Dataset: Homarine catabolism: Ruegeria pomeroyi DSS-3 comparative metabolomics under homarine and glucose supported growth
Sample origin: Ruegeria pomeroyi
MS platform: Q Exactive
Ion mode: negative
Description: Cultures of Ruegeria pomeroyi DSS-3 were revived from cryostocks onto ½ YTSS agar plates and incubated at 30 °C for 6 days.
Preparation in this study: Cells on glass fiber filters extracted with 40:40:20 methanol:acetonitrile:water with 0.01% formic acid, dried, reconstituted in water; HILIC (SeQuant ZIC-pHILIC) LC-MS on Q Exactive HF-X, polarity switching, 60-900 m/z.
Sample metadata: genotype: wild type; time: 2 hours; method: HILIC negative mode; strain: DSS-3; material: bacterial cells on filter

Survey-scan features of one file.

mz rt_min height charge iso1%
178.0615 17.74 4.3e4 - -
203.0934 17.75 3.6e4 - -
146.0238 17.78 3.8e4 - -
61.0084 17.82 3.7e4 - -
84.9895 17.85 5.8e4 - -
61.0166 17.87 1.7e5 - -
74.9925 17.87 6.3e4 - -
76.0027 17.88 4.3e4 - -
156.9956 17.88 3.8e4 - -
103.0388 17.88 3.5e4 - -
166.9566 17.90 8.5e4 - -
81.0446 17.93 4.3e5 - -
122.0348 17.93 2.2e5 - -
123.0553 17.93 1.7e5 - -
90.0086 17.93 1.0e5 - -
214.0805 17.93 9.4e4 - -
76.9869 17.96 4.4e4 - -
61.0025 17.99 1.0e5 - -
61.0255 18.01 4.4e4 - -
228.0697 18.01 4.2e4 - -
61.0094 18.03 4.1e4 - -
61.0163 18.04 1.3e5 - -
115.0137 18.04 3.5e4 - -
103.0389 18.04 3.5e4 - -
61.0359 18.07 8.2e4 - -
165.0186 18.09 3.9e4 - -
112.9844 18.16 3.0e5 - -
61.0164 18.16 2.0e5 - -
96.9763 18.16 1.9e5 - -
107.0239 18.17 1.9e5 - -
124.0505 18.17 1.8e5 - -
90.0085 18.17 1.7e5 - -
93.0082 18.17 1.7e5 - -
121.0396 18.17 1.5e5 - -
187.0619 18.17 1.4e5 - -
160.0508 18.17 1.3e5 - -
146.0714 18.17 1.3e5 - -
173.0461 18.17 1.2e5 - -
146.0351 18.17 1.2e5 - -
172.0621 18.17 1.1e5 - -
216.0887 18.17 9.5e4 - -
120.0193 18.17 7.8e4 - -
158.0464 18.17 7.3e4 - -
191.0569 18.17 6.2e4 - -
183.0670 18.17 5.6e4 - -
205.0726 18.17 5.4e4 - -
193.0725 18.17 5.3e4 - -
188.0571 18.17 5.3e4 - -
156.0560 18.17 5.1e4 - -
196.0623 18.17 5.0e4 - -
174.0778 18.17 5.0e4 - -
160.0620 18.17 4.9e4 - -
94.0398 18.17 4.3e4 - -
169.0511 18.17 4.1e4 - -
207.0884 18.17 4.0e4 - -
199.0620 18.17 3.9e4 - -
176.0460 18.17 3.6e4 - -
179.0568 18.19 6.5e4 - -
76.0028 18.19 5.9e4 - -
147.0303 18.19 4.2e4 - -
99.0552 18.19 4.0e4 - -
61.0056 18.19 3.6e4 - -
61.0270 18.21 4.2e4 - -
168.0407 18.21 3.6e4 - -
80.9639 18.22 4.0e5 - -
122.0349 18.22 3.7e5 - -
201.0776 18.22 7.0e4 - -
94.0034 18.22 6.5e4 - -
151.0616 18.22 5.2e4 - -
92.0323 18.22 5.2e4 - -
180.0773 18.22 4.7e4 - -
137.0458 18.22 4.5e4 - -
146.0544 18.22 4.5e4 - -
255.0999 18.22 4.3e4 - -
200.0573 18.22 4.3e4 - -
159.0304 18.22 4.3e4 - -
100.0028 18.22 4.3e4 - -
135.0189 18.22 4.2e4 - -
126.0298 18.22 4.1e4 - -
162.0776 18.22 3.8e4 - -
214.0804 18.29 1.1e5 - -
90.9701 18.30 4.2e5 - -
226.8702 18.32 3.8e4 - -
77.9684 18.32 3.7e4 - -
116.9584 18.35 3.6e4 - -
107.0371 18.38 4.3e4 - -
96.9589 18.40 4.3e5 - -
155.0583 18.40 5.0e4 - -
204.0887 18.40 4.2e4 - -
259.9206 18.40 3.6e4 - -
61.0165 18.42 1.9e5 - -
358.8808 18.42 5.0e4 - -
94.0034 18.42 3.5e4 - -
135.0302 18.43 5.2e4 - -
61.0087 18.43 4.5e4 - -
129.0547 18.43 4.1e4 - -
137.0459 18.43 3.9e4 - -
61.0049 18.48 3.6e4 - -
61.0359 18.50 9.7e4 - -
123.0553 18.55 2.0e5 - -
203.0934 18.55 5.2e4 - -
188.0572 18.55 4.8e4 - -
92.0323 18.55 4.1e4 - -
165.0406 18.55 3.9e4 - -
135.0189 18.55 3.8e4 - -
196.0623 18.55 3.6e4 - -
85.0395 18.56 4.2e4 - -
158.0464 18.58 5.1e4 - -
156.9957 18.58 4.4e4 - -
235.1212 18.58 3.7e4 - -
61.0171 18.61 1.9e5 - -
158.0157 18.61 4.1e4 - -
115.0502 18.61 3.5e4 - -
94.0034 18.63 5.5e4 - -
76.0027 18.63 5.4e4 - -
76.9688 18.65 3.7e5 - -
159.0303 18.65 4.7e4 - -
126.0298 18.65 4.3e4 - -
214.0808 18.68 1.1e5 - -
336.8987 18.68 6.5e4 - -
280.9034 18.68 4.8e4 - -
61.0359 18.70 6.9e4 - -
61.0263 18.71 3.6e4 - -
123.0553 18.73 1.8e5 - -
76.9868 18.74 8.5e4 - -
165.0407 18.74 3.8e4 - -
232.0838 18.74 3.6e4 - -
191.0933 18.81 5.1e4 - -
94.0399 18.81 3.8e4 - -
119.0603 18.83 4.9e4 - -
92.0323 18.83 4.3e4 - -
130.0400 18.84 2.5e5 - -
116.0243 18.84 8.7e4 - -
210.0781 18.84 6.4e4 - -
185.0824 18.84 5.3e4 - -
200.0937 18.84 5.1e4 - -
174.0777 18.84 4.8e4 - -
142.0401 18.84 4.1e4 - -
76.9688 18.86 3.8e5 - -
61.0083 18.86 5.3e4 - -
107.0370 18.86 4.6e4 - -
135.0666 18.87 4.6e4 - -
162.0777 18.87 4.2e4 - -
72.9919 18.87 4.1e4 - -
115.0138 18.87 4.0e4 - -
104.0242 18.87 3.8e4 - -
243.1000 18.89 3.8e4 - -
61.0034 18.91 3.9e4 - -
81.0446 19.01 3.9e5 - -
95.9790 19.01 2.6e5 - -
164.0821 19.01 5.8e4 - -
61.0361 19.01 5.6e4 - -
146.0544 19.01 4.3e4 - -
255.0999 19.01 3.6e4 - -
96.9588 19.02 4.0e5 - -
61.0087 19.02 7.4e4 - -
257.9247 19.02 4.3e4 - -
235.1212 19.04 3.8e4 - -
61.0007 19.06 2.4e5 - -
358.8808 19.06 4.2e4 - -
226.8701 19.06 3.9e4 - -
61.0167 19.09 1.4e5 - -
114.0185 19.09 1.1e5 - -
174.0777 19.09 4.4e4 - -
95.0602 19.09 3.7e4 - -
122.0349 19.11 3.2e5 - -
105.0446 19.11 3.0e5 - -
124.0506 19.11 1.9e5 - -
214.0805 19.11 1.2e5 - -
119.0239 19.11 9.9e4 - -
228.0697 19.11 4.9e4 - -
151.0504 19.11 4.6e4 - -
230.1045 19.11 4.5e4 - -
149.0347 19.11 3.6e4 - -
147.0303 19.12 4.5e4 - -
158.0716 19.12 4.1e4 - -
276.9318 19.14 6.5e4 - -
194.9053 19.14 4.1e4 - -
96.9589 19.15 3.9e5 - -
198.9537 19.15 1.5e5 - -
61.0258 19.17 4.6e4 - -
225.0892 19.17 4.0e4 - -
115.0138 19.20 5.7e4 - -
66.0085 19.22 2.3e5 - -
107.0433 19.22 1.9e5 - -
138.9866 19.22 4.0e4 - -
80.9640 19.23 4.2e5 - -
258.9211 19.25 1.4e5 - -
61.0089 19.25 5.9e4 - -
61.0358 19.27 9.3e4 - -
81.0446 19.33 4.1e5 - -
81.0446 19.38 4.3e5 - -
61.0165 19.42 1.3e5 - -
61.0042 19.42 3.6e4 - -
61.0260 19.43 5.3e4 - -
226.8721 19.46 4.7e4 - -
144.9745 19.46 4.4e4 - -
96.9589 19.48 3.8e5 - -
94.0035 19.48 6.9e4 - -
115.0501 19.48 4.4e4 - -
